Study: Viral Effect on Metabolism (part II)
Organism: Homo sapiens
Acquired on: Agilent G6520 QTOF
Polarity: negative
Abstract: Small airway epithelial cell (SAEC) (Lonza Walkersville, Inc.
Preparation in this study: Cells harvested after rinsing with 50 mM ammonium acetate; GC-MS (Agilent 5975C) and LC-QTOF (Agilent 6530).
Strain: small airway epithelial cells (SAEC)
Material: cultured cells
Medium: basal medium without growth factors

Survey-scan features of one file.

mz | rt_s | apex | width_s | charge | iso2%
237.091 | 11 | 3.9e3 | 5 | - | -
325.019 | 17 | 3.2e3 | 18 | - | -
230.990 | 38 | 3.2e3 | 24 | - | -
230.990 | 51 | 3.6e3 | 24 | - | -
230.990 | 89 | 3.3e3 | 25 | - | -
325.021 | 95 | 3.2e3 | 17 | - | -
572.479 | 99 | 5.0e3 | 8 | - | -
574.488 | 99 | 3.6e3 | 7 | - | -
336.326 | 101 | 5.2e3 | 7 | 1 | -
536.503 | 101 | 4.5e3 | 7 | 1 | -
596.524 | 101 | 3.2e3 | 6 | 1 | -
219.175 | 102 | 1.3e4 | 5 | 1 | -
205.160 | 102 | 3.6e3 | 6 | - | -
235.181 | 103 | 4.5e3 | 7 | - | -
473.220 | 104 | 3.7e3 | 4 | - | -
816.571 | 105 | 1.4e4 | 31 | 1 | -
788.542 | 105 | 6.9e3 | 31 | 1 | -
445.187 | 105 | 5.8e3 | 4 | - | -
449.344 | 105 | 5.1e3 | 6 | - | -
779.567 | 105 | 3.7e3 | 27 | - | -
755.458 | 106 | 4.8e3 | 8 | 1 | -
781.471 | 106 | 3.3e3 | 5 | - | -
792.542 | 107 | 1.7e4 | 26 | - | -
607.383 | 107 | 9.1e3 | 11 | 1 | -
766.525 | 107 | 5.4e3 | 20 | 1 | -
448.264 | 107 | 3.5e3 | 10 | - | -
461.288 | 107 | 3.4e3 | 26 | - | -
764.528 | 108 | 1.0e4 | 18 | - | -
763.559 | 108 | 9.6e3 | 8 | - | -
761.573 | 108 | 6.9e3 | 9 | - | -
762.540 | 108 | 6.6e3 | 21 | - | -
432.264 | 108 | 4.6e3 | 12 | - | -
414.252 | 108 | 3.7e3 | 14 | - | -
582.366 | 108 | 3.5e3 | 20 | - | -
247.054 | 109 | 7.6e3 | 15 | - | -
249.026 | 109 | 4.6e3 | 10 | - | -
736.523 | 109 | 3.1e3 | 21 | 1 | -
275.220 | 110 | 4.5e3 | 12 | - | -
449.323 | 111 | 3.7e3 | 8 | - | -
121.030 | 111 | 3.3e3 | 16 | - | -
574.488 | 113 | 4.7e3 | 26 | 1 | 27
447.275 | 113 | 4.0e3 | 26 | - | -
390.252 | 113 | 3.4e3 | 24 | - | -
572.479 | 114 | 7.1e3 | 22 | 1 | -
407.279 | 114 | 6.9e3 | 19 | - | -
416.268 | 114 | 6.3e3 | 25 | 1 | -
433.294 | 115 | 1.3e4 | 24 | 1 | -
581.368 | 115 | 7.5e3 | 23 | - | -
122.968 | 115 | 3.9e3 | 23 | - | -
459.310 | 115 | 3.2e3 | 28 | - | -
646.612 | 116 | 3.9e3 | 23 | 1 | -
536.503 | 119 | 1.1e4 | 26 | - | -
538.518 | 119 | 5.8e3 | 26 | - | -
537.506 | 122 | 4.7e3 | 24 | - | -
389.326 | 124 | 5.1e3 | 34 | 1 | -
341.304 | 125 | 5.9e3 | 17 | 1 | -
239.060 | 125 | 5.2e3 | 13 | 1 | -
596.524 | 125 | 5.0e3 | 20 | 1 | -
223.028 | 125 | 4.5e3 | 15 | - | -
313.078 | 125 | 4.1e3 | 25 | 1 | -
449.340 | 125 | 4.0e3 | 14 | 1 | -
247.058 | 126 | 3.1e3 | 13 | - | -
165.040 | 127 | 4.9e3 | 16 | - | -
336.326 | 128 | 2.3e4 | 16 | 1 | 4
315.289 | 128 | 9.8e3 | 16 | - | -
239.237 | 129 | 5.1e3 | 17 | 1 | -
205.159 | 131 | 8.7e3 | 16 | 1 | -
219.175 | 132 | 4.2e4 | 16 | 1 | -
59.014 | 132 | 1.4e4 | 29 | - | -
343.166 | 132 | 3.5e3 | 7 | 1 | 24
445.185 | 133 | 2.4e4 | 18 | 1 | 7
473.217 | 133 | 9.5e3 | 17 | 1 | 10
401.127 | 133 | 4.9e3 | 13 | 1 | -
363.089 | 134 | 1.1e4 | 14 | 1 | 6
342.112 | 134 | 1.1e4 | 16 | 1 | -
341.108 | 137 | 7.7e4 | 16 | - | -
377.084 | 137 | 1.1e4 | 12 | 1 | -
215.033 | 138 | 6.1e3 | 8 | - | -
136.936 | 138 | 5.0e3 | 6 | - | -
172.957 | 139 | 2.4e4 | 6 | - | -
186.974 | 139 | 4.9e3 | 6 | - | -
154.947 | 140 | 1.6e4 | 6 | - | -
237.091 | 140 | 1.5e4 | 6 | 1 | -
285.046 | 140 | 4.8e3 | 10 | 1 | -
253.020 | 140 | 3.8e3 | 7 | 1 | -
284.267 | 141 | 9.1e3 | 10 | 1 | -
116.928 | 141 | 3.8e3 | 8 | - | -
221.028 | 141 | 3.2e3 | 6 | - | -
119.036 | 142 | 1.5e5 | 10 | 1 | -
982.991 | 142 | 9.5e4 | 9 | 1 | 4
966.997 | 142 | 9.5e4 | 9 | 1 | 3
966.001 | 142 | 4.3e4 | 9 | - | -
940.001 | 142 | 2.1e4 | 8 | 1 | 4
996.011 | 142 | 1.8e4 | 11 | 1 | 5
125.007 | 142 | 1.4e4 | 7 | 1 | 11
1033.988 | 142 | 1.3e4 | 22 | 1 | -
955.972 | 142 | 1.2e4 | 9 | 1 | 35
253.217 | 142 | 6.1e3 | 26 | 1 | -
281.248 | 142 | 5.8e3 | 37 | 1 | -
882.995 | 142 | 4.0e3 | 9 | - | -
